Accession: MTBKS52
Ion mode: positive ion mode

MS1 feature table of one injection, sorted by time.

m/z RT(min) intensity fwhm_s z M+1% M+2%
761.192 6.09 9.1e0 4 - - -
112.517 6.10 7.1e0 4 - - -
130.001 6.10 5.1e0 6 - - -
111.986 6.11 2.8e1 8 - - -
982.968 6.12 7.1e0 4 - - -
131.974 6.12 6.2e0 2 - - -
154.998 6.13 2.2e1 8 - - -
100.513 6.13 1.2e1 6 - - -
142.965 6.13 7.1e0 4 - - -
149.957 6.14 1.2e1 5 - - -
117.934 6.14 6.2e0 5 - - -
796.277 6.14 3.0e0 5 - - -
115.966 6.16 1.8e1 13 - - -
117.966 6.16 6.1e0 4 - - -
519.196 6.16 4.1e0 4 - - -
114.972 6.17 1.1e1 5 - - -
182.988 6.18 1.4e1 6 - - -
984.819 6.18 3.0e0 3 - - -
112.017 6.20 3.0e1 29 - - -
143.963 6.21 1.0e1 4 - - -
112.962 6.22 1.8e1 8 - - -
113.010 6.22 7.1e0 4 - - -
236.938 6.22 8.1e0 4 - - -
111.990 6.24 1.8e1 5 - - -
241.892 6.24 1.2e1 3 - - -
139.988 6.25 1.5e1 5 - - -
159.968 6.25 1.2e1 7 - - -
112.523 6.25 6.1e0 5 - - -
129.037 6.25 4.1e0 4 - - -
1124.771 6.25 2.0e0 5 - - -
130.014 6.26 7.1e0 8 - - -
1050.037 6.26 3.0e0 2 - - -
689.208 6.27 2.5e1 2 - - -
111.981 6.27 2.2e1 6 - - -
331.093 6.27 8.1e0 7 - - -
114.975 6.27 1.1e1 4 - - -
479.146 6.28 4.1e0 4 - - -
145.933 6.29 1.2e1 4 - - -
144.987 6.30 3.5e0 3 - - -
143.965 6.31 1.0e1 8 - - -
169.978 6.32 2.0e1 5 - - -
527.156 6.33 7.1e0 6 - - -
117.963 6.33 5.1e0 5 - - -
171.153 6.33 5.1e0 5 - - -
171.994 6.34 1.7e1 8 - - -
111.520 6.34 1.0e1 10 - - -
102.095 6.36 9.8e0 4 - - -
556.167 6.38 2.3e1 3 - - -
130.007 6.38 8.1e0 7 - - -
832.163 6.38 1.5e1 5 - - -
111.985 6.39 2.5e1 14 - - -
577.206 6.39 4.1e0 5 - - -
159.966 6.40 1.3e1 9 - - -
110.022 6.41 1.9e1 8 - - -
111.982 6.42 2.1e1 4 - - -
177.059 6.42 1.6e1 7 - - -
744.245 6.43 6.0e0 5 - - -
241.891 6.44 1.3e1 5 - - -
177.128 6.44 7.1e0 5 - - -
115.966 6.44 1.5e1 5 - - -
729.220 6.45 1.8e1 5 - - -
419.106 6.46 2.5e1 3 - - -
167.979 6.46 3.0e0 6 - - -
120.081 6.47 4.1e0 4 - - -
117.937 6.48 1.1e1 7 - - -
102.036 6.48 6.1e0 4 - - -
111.523 6.50 1.1e1 8 - - -
258.891 6.50 1.1e1 5 - - -
158.005 6.51 1.6e1 9 - - -
165.986 6.52 5.4e0 5 - - -
730.258 6.52 3.0e0 3 - - -
860.235 6.52 2.0e0 3 - - -
115.969 6.53 1.9e1 8 - - -
113.015 6.54 8.1e0 8 - - -
159.970 6.55 1.5e1 6 - - -
167.981 6.55 6.1e0 3 - - -
111.518 6.55 1.2e1 3 - - -
153.990 6.55 4.1e0 3 - - -
154.993 6.56 2.5e1 8 - - -
100.012 6.56 6.1e0 6 - - -
117.965 6.57 8.3e0 6 - - -
130.009 6.57 6.1e0 4 - - -
110.526 6.57 3.0e0 4 - - -
110.022 6.58 1.8e1 7 - - -
100.012 6.58 6.1e0 6 - - -
243.877 6.58 4.1e0 5 - - -
182.965 6.60 1.0e1 4 - - -
149.951 6.60 7.1e0 3 - - -
129.956 6.60 4.1e0 5 - - -
115.965 6.61 1.5e1 5 - - -
1705.236 6.62 3.0e0 4 - - -
110.524 6.63 6.1e0 4 - - -
389.281 6.63 3.0e0 2 - - -
262.860 6.64 3.0e0 3 - - -
131.973 6.65 5.1e0 4 - - -
875.318 6.65 2.0e0 6 - - -
100.508 6.66 1.9e1 19 - - -
117.962 6.66 8.2e0 6 - - -
112.521 6.66 8.1e0 6 - - -
703.309 6.67 4.1e0 4 - - -
111.983 6.68 2.3e1 7 - - -
171.996 6.68 1.6e1 9 - - -
102.090 6.69 7.1e0 5 - - -
199.985 6.69 5.1e0 4 - - -
127.963 6.69 3.0e0 4 - - -
139.993 6.70 1.2e1 3 - - -
156.977 6.71 1.7e1 4 - - -
158.002 6.71 1.5e1 5 - - -
113.020 6.71 7.1e0 6 - - -
149.962 6.72 9.3e0 5 - - -
153.958 6.72 3.0e0 5 - - -
126.962 6.73 9.1e0 3 - - -
675.198 6.73 3.0e0 5 - - -
178.993 6.73 3.0e0 4 - - -
143.970 6.74 1.1e1 5 - - -
102.016 6.74 8.1e0 6 - - -
101.069 6.75 3.0e0 3 - - -
241.885 6.76 1.4e1 9 - - -
158.006 6.77 2.1e1 6 - - -
262.860 6.77 5.1e0 3 - - -
896.315 6.77 4.1e0 3 - - -
145.932 6.78 1.7e1 6 - - -
100.511 6.78 1.7e1 8 - - -
114.017 6.78 3.0e0 4 - - -
114.972 6.79 1.4e1 4 - - -
111.524 6.79 1.1e1 7 - - -
149.965 6.79 6.3e0 3 - - -
102.513 6.79 3.0e0 3 - - -
148.973 6.79 3.0e0 3 - - -
1420.644 6.79 2.0e0 4 - - -
110.020 6.82 2.6e1 11 - - -
303.893 6.82 1.1e1 6 - - -
144.977 6.82 5.1e0 5 - - -
185.981 6.82 5.1e0 4 - - -
139.961 6.82 4.1e0 3 - - -
116.972 6.82 3.0e0 4 - - -
258.890 6.83 1.0e1 6 - - -
108.962 6.83 4.1e0 3 - - -
372.112 6.83 4.1e0 3 - - -
202.955 6.83 3.0e0 3 - - -
156.968 6.84 9.9e0 5 - - -
163.990 6.85 5.1e0 3 - - -
139.961 6.85 4.1e0 3 - - -
140.954 6.85 4.1e0 3 - - -
117.940 6.86 9.0e0 4 - - -
153.005 6.86 4.1e0 5 - - -
111.520 6.88 1.5e1 4 - - -
258.882 6.88 1.3e1 4 - - -
114.972 6.89 9.7e0 4 - - -
102.015 6.89 6.1e0 6 - - -
184.977 6.90 9.1e0 3 - - -
102.095 6.90 7.1e0 6 - - -
144.994 6.91 4.1e0 4 - - -
112.959 6.92 1.2e1 6 - - -
127.968 6.92 7.1e0 6 - - -
158.003 6.93 2.2e1 4 - - -
129.969 6.93 3.0e0 2 - - -
112.965 6.93 1.3e1 7 - - -
141.000 6.93 1.0e1 3 - - -
154.995 6.94 2.2e1 12 - - -
129.969 6.94 3.0e0 2 - - -
100.010 6.95 5.1e0 5 - - -
102.503 6.95 3.0e0 5 - - -
195.913 6.95 3.0e0 7 - - -
153.976 6.96 5.1e0 7 - - -
109.026 6.99 4.1e0 4 - - -
159.968 7.00 2.0e1 16 - - -
140.996 7.00 1.2e1 2 - - -
156.966 7.00 1.1e1 4 - - -
114.018 7.00 4.1e0 3 - - -
110.020 7.01 2.6e1 13 - - -
124.961 7.02 7.1e0 4 - - -
111.986 7.03 2.9e1 16 - - -
201.009 7.04 1.0e1 4 - - -
101.505 7.04 3.0e0 4 - - -
430.006 7.06 1.2e1 2 - - -
171.995 7.07 1.5e1 3 - - -
113.016 7.08 1.1e1 3 - - -
115.967 7.09 2.0e1 12 - - -
184.979 7.10 1.3e1 6 - - -
179.076 7.10 3.0e0 4 - - -
112.959 7.11 1.5e1 3 - - -
182.987 7.12 1.9e1 5 - - -
109.100 7.12 5.1e0 6 - - -
101.071 7.12 4.1e0 6 - - -
267.065 7.13 1.9e1 5 - - -
149.132 7.14 2.9e1 6 - - -
177.129 7.14 1.8e1 4 - - -
391.141 7.14 4.1e0 4 - - -
360.277 7.15 2.9e1 5 - - -
155.003 7.15 1.3e1 4 - - -
139.994 7.16 1.6e1 3 - - -
557.169 7.17 9.1e0 5 - - -
135.124 7.18 9.1e0 5 - - -
201.008 7.18 8.1e0 6 - - -
167.150 7.19 6.1e0 5 - - -
391.304 7.19 3.0e0 5 - - -
102.014 7.20 8.1e0 4 - - -
113.020 7.20 6.1e0 7 - - -
126.958 7.21 1.0e1 8 - - -
598.324 7.21 5.1e0 3 - - -
109.023 7.21 3.0e0 6 - - -
100.509 7.24 1.8e1 15 - - -
156.973 7.24 1.7e1 2 - - -
102.507 7.24 3.0e0 5 - - -
235.171 7.25 8.3e0 4 - - -
138.965 7.25 4.1e0 5 - - -
148.971 7.25 3.0e0 6 - - -
101.077 7.26 3.0e0 4 - - -
149.949 7.26 8.7e0 5 - - -
331.091 7.26 8.1e0 2 - - -
171.995 7.27 1.8e1 5 - - -
143.959 7.27 1.1e1 4 - - -
131.971 7.27 1.0e1 3 - - -
111.517 7.27 7.7e0 4 - - -
111.983 7.28 3.1e1 6 - - -
127.978 7.28 5.1e0 6 - - -
195.914 7.30 3.0e0 4 - - -
100.509 7.31 1.8e1 15 - - -
304.884 7.31 4.2e0 5 - - -
156.970 7.32 1.6e1 8 - - -
138.977 7.33 4.3e0 5 - - -
149.986 7.34 2.0e0 4 - - -
102.133 7.35 3.0e0 5 - - -
258.893 7.36 1.1e1 5 - - -
127.042 7.36 5.1e0 4 - - -
110.017 7.37 2.7e1 6 - - -
111.524 7.37 1.3e1 5 - - -
101.507 7.37 4.1e0 4 - - -
111.984 7.37 2.3e1 7 - - -
117.965 7.37 8.4e0 5 - - -
142.972 7.38 7.1e0 4 - - -
179.071 7.38 4.1e0 6 - - -
101.014 7.40 4.1e0 2 - - -
115.966 7.41 1.8e1 5 - - -
199.987 7.41 7.4e0 3 - - -
547.281 7.41 3.0e0 2 - - -
110.524 7.41 3.0e0 5 - - -
331.124 7.42 2.0e0 4 - - -
182.978 7.43 1.9e1 3 - - -
143.961 7.43 1.3e1 5 - - -
102.015 7.43 7.4e0 8 - - -
303.880 7.44 1.1e1 5 - - -
113.017 7.44 9.1e0 3 - - -
102.091 7.44 7.1e0 8 - - -
101.082 7.44 5.1e0 4 - - -
100.510 7.45 1.6e1 4 - - -
149.951 7.45 9.1e0 5 - - -
102.512 7.46 3.0e0 4 - - -
171.998 7.48 2.0e1 4 - - -
139.989 7.48 1.8e1 7 - - -
153.988 7.48 8.1e0 3 - - -
165.128 7.48 3.2e1 7 - - -
169.980 7.49 1.7e1 3 - - -
156.966 7.50 1.3e1 10 - - -
324.090 7.51 7.1e0 5 - - -
130.013 7.53 8.1e0 4 - - -
123.114 7.53 5.1e0 3 - - -
114.976 7.53 1.1e1 4 - - -
179.002 7.53 3.0e0 3 - - -
213.157 7.54 1.5e1 4 - - -
717.422 7.55 2.4e1 4 - - -
267.070 7.55 2.0e1 5 - - -
159.120 7.55 1.6e1 6 - - -
196.150 7.55 1.1e1 4 - - -
171.107 7.55 7.1e0 4 - - -
151.114 7.55 5.2e0 3 - - -
129.957 7.55 4.1e0 6 - - -
387.174 7.56 2.6e1 5 - - -
426.187 7.56 7.5e0 4 - - -
150.141 7.56 7.1e0 5 - - -
325.106 7.56 5.0e0 2 - - -
115.967 7.57 1.8e1 8 - - -
145.936 7.57 1.5e1 6 - - -
384.167 7.57 7.1e0 8 - - -
165.133 7.58 2.3e1 5 - - -
102.090 7.58 4.1e0 5 - - -
142.972 7.58 3.1e0 7 - - -
266.067 7.59 3.6e1 5 - - -
100.510 7.59 2.1e1 7 - - -
171.995 7.59 1.6e1 8 - - -
159.969 7.60 1.2e1 3 - - -
111.521 7.60 1.2e1 3 - - -
199.996 7.60 6.1e0 3 - - -
111.983 7.62 2.0e1 10 - - -
353.233 7.63 3.2e1 4 - - -
135.118 7.63 1.7e1 6 - - -
387.174 7.64 2.3e1 3 - - -
273.087 7.64 1.6e1 2 - - -
107.093 7.64 9.1e0 4 - - -
137.136 7.65 2.0e1 4 - - -
119.089 7.65 1.8e1 4 - - -
268.082 7.66 2.1e1 5 - - -
149.131 7.66 1.8e1 3 - - -
176.967 7.66 3.0e0 5 - - -
137.097 7.67 4.1e0 5 - - -
123.073 7.67 3.7e0 5 - - -
147.122 7.68 4.1e0 4 - - -
147.966 7.68 4.1e0 5 - - -
105.071 7.69 7.1e0 5 - - -
155.985 7.69 5.1e0 8 - - -
112.962 7.70 1.2e1 11 - - -
102.095 7.70 5.1e0 5 - - -
116.974 7.72 3.0e0 4 - - -
137.139 7.75 1.0e1 4 - - -
169.981 7.75 2.4e1 6 - - -
111.522 7.75 1.3e1 4 - - -
113.020 7.75 8.1e0 7 - - -
178.991 7.75 3.0e0 4 - - -
130.008 7.76 7.1e0 2 - - -
197.154 7.77 2.7e1 4 - - -
140.994 7.77 6.1e0 5 - - -
184.991 7.79 1.5e1 6 - - -
102.129 7.79 5.6e0 4 - - -
114.020 7.79 5.1e0 5 - - -
102.134 7.80 5.1e0 4 - - -
258.904 7.81 1.0e1 4 - - -
146.985 7.81 3.0e0 4 - - -
112.963 7.81 1.4e1 5 - - -
185.991 7.82 7.1e0 4 - - -
114.976 7.83 1.4e1 3 - - -
236.942 7.83 1.1e1 4 - - -
110.518 7.83 7.1e0 5 - - -
111.986 7.85 2.3e1 4 - - -
137.987 7.86 5.1e0 5 - - -
141.008 7.86 5.1e0 5 - - -
208.953 7.86 7.1e0 5 - - -
302.250 7.86 6.1e0 5 - - -
566.293 7.86 4.1e0 3 - - -
131.965 7.87 5.1e0 3 - - -
127.041 7.87 4.1e0 5 - - -
275.891 7.88 7.1e0 3 - - -
529.297 7.88 4.1e0 3 - - -
178.993 7.88 3.0e0 5 - - -
112.959 7.89 1.2e1 3 - - -
137.963 7.89 5.1e0 4 - - -
113.012 7.90 8.1e0 12 - - -
101.069 7.90 5.1e0 4 - - -
160.973 7.90 4.1e0 3 - - -
143.964 7.91 1.4e1 3 - - -
111.516 7.92 1.0e1 9 - - -
182.986 7.92 1.8e1 5 - - -
171.993 7.92 1.4e1 4 - - -
680.298 7.92 1.1e1 3 - - -
487.282 7.92 4.1e0 5 - - -
109.025 7.92 3.0e0 3 - - -
299.230 7.94 1.2e1 3 - - -
102.095 7.94 7.1e0 4 - - -
155.970 7.94 3.0e0 3 - - -
260.900 7.94 3.0e0 3 - - -
159.966 7.95 1.5e1 6 - - -
149.954 7.95 9.1e0 7 - - -
641.270 7.95 6.1e0 5 - - -
113.020 7.95 6.1e0 4 - - -
130.009 7.96 9.1e0 7 - - -
144.990 7.96 7.6e0 6 - - -
102.128 7.97 5.1e0 4 - - -
112.516 7.97 8.1e0 10 - - -
638.243 7.99 2.7e1 3 - - -
547.305 8.00 4.1e0 4 - - -
102.126 8.00 3.5e0 2 - - -
313.914 8.00 3.0e0 3 - - -
102.038 8.01 5.5e0 4 - - -
137.959 8.02 5.1e0 4 - - -
113.015 8.02 1.1e1 4 - - -
101.006 8.02 3.0e0 3 - - -
111.982 8.03 2.2e1 5 - - -
154.999 8.03 2.2e1 3 - - -
100.011 8.03 1.1e1 4 - - -
141.000 8.04 1.5e1 5 - - -
102.090 8.04 1.1e1 3 - - -
185.984 8.04 6.1e0 3 - - -
171.995 8.05 1.4e1 4 - - -
140.951 8.05 5.4e0 3 - - -
115.967 8.06 2.4e1 6 - - -
130.012 8.06 1.0e1 4 - - -
110.523 8.07 5.1e0 5 - - -
143.961 8.08 1.6e1 8 - - -
130.003 8.09 7.1e0 6 - - -
258.887 8.10 1.5e1 5 - - -
139.993 8.11 1.6e1 8 - - -
159.969 8.12 1.5e1 5 - - -
201.005 8.12 8.2e0 4 - - -
124.958 8.13 7.1e0 5 - - -
137.964 8.13 5.1e0 3 - - -
113.016 8.13 7.1e0 6 - - -
148.974 8.14 4.1e0 4 - - -
149.967 8.14 4.1e0 4 - - -
195.925 8.14 3.0e0 5 - - -
139.990 8.15 2.5e1 5 - - -
117.934 8.15 1.2e1 7 - - -
217.858 8.15 3.0e0 4 - - -
144.979 8.16 5.1e0 7 - - -
112.520 8.17 1.0e1 11 - - -
158.004 8.18 1.4e1 9 - - -
101.505 8.19 4.1e0 4 - - -
138.990 8.19 4.1e0 6 - - -
149.018 8.19 3.4e0 3 - - -
110.020 8.21 3.3e1 21 - - -
169.977 8.21 2.2e1 7 - - -
